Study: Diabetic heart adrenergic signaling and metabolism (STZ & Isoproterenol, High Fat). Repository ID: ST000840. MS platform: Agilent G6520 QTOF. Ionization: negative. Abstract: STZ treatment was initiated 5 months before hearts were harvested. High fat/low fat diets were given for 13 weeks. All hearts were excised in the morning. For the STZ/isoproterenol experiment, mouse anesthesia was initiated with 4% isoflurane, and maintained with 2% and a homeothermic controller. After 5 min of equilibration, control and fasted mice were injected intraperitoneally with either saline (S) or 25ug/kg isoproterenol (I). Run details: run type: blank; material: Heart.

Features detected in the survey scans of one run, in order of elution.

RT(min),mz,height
4.74,181.069,1.5e3
4.74,186.047,1.5e3
4.74,369.163,1.4e3
4.76,415.337,3.4e3
4.76,285.080,3.3e3
4.76,191.097,2.2e3
4.76,367.195,1.6e3
4.76,147.105,1.5e3
4.77,142.058,4.3e3
4.77,406.142,3.6e3
4.77,192.979,1.4e3
4.79,233.002,4.0e3
4.79,333.192,3.2e3
4.79,126.897,3.0e3
4.79,211.121,2.8e3
4.79,107.036,2.2e3
4.79,407.144,2.2e3
4.79,600.212,1.4e3
4.81,367.342,2.8e3
4.81,211.070,2.2e3
4.81,483.275,1.8e3
4.82,397.206,5.9e3
4.82,415.340,3.4e3
4.82,347.241,2.0e3
4.82,465.257,1.7e3
4.82,808.519,1.5e3
4.84,425.165,5.0e3
4.84,260.011,4.0e3
4.87,487.306,5.2e3
4.87,172.971,1.9e3
4.87,426.166,1.3e3
4.89,121.094,5.9e3
4.89,815.500,2.0e3
4.91,155.098,2.3e3
4.92,311.208,3.4e3
4.92,239.069,1.4e3
4.94,222.102,2.8e3
4.96,173.074,3.5e3
4.97,475.307,1.9e3
4.99,838.530,3.7e3
4.99,220.067,2.4e3
4.99,151.031,1.5e3
5.01,814.511,5.4e3
5.01,432.294,5.2e3
5.01,433.302,2.5e3
5.01,469.343,2.5e3
5.01,188.015,1.9e3
5.02,165.033,5.0e3
5.02,227.986,3.8e3
5.02,443.262,3.4e3
5.02,764.489,1.5e3
5.04,183.093,2.7e3
5.04,211.081,2.5e3
5.04,375.273,2.0e3
5.06,381.140,3.2e3
5.06,866.529,1.5e3
5.07,166.041,3.3e3
5.07,113.090,2.1e3
5.07,507.195,1.5e3
5.09,329.221,3.2e3
5.09,839.533,2.0e3
5.09,188.979,1.5e3
5.11,314.091,2.2e3
5.11,277.199,1.6e3
5.12,171.094,4.2e3
5.12,93.028,3.1e3
5.12,245.070,2.5e3
5.14,252.032,4.1e3
5.17,277.143,2.2e3
5.19,218.986,1.7e3
5.20,154.937,1.5e3
5.24,843.528,5.3e3
5.24,812.515,1.8e3
5.24,146.957,1.5e3
5.27,61.984,3.1e3
5.29,152.035,1.9e3
5.29,695.442,1.5e3
5.29,807.963,1.4e3
5.30,145.079,4.0e3
5.30,200.119,2.3e3
5.30,197.062,2.2e3
5.30,721.457,1.8e3
5.30,119.939,1.7e3
5.32,107.043,3.4e3
5.32,270.195,3.1e3
5.32,844.537,1.9e3
5.32,780.520,1.8e3
5.34,433.273,2.3e3
5.34,213.008,2.3e3
5.34,385.222,2.1e3
5.35,1036.009,3.1e3
5.35,485.293,1.4e3
5.37,790.494,3.9e3
5.37,677.225,1.7e3
5.37,198.012,1.4e3
5.40,167.027,3.2e3
5.40,172.951,1.7e3
5.40,258.953,1.5e3
5.40,256.956,1.4e3
5.42,431.300,5.9e3
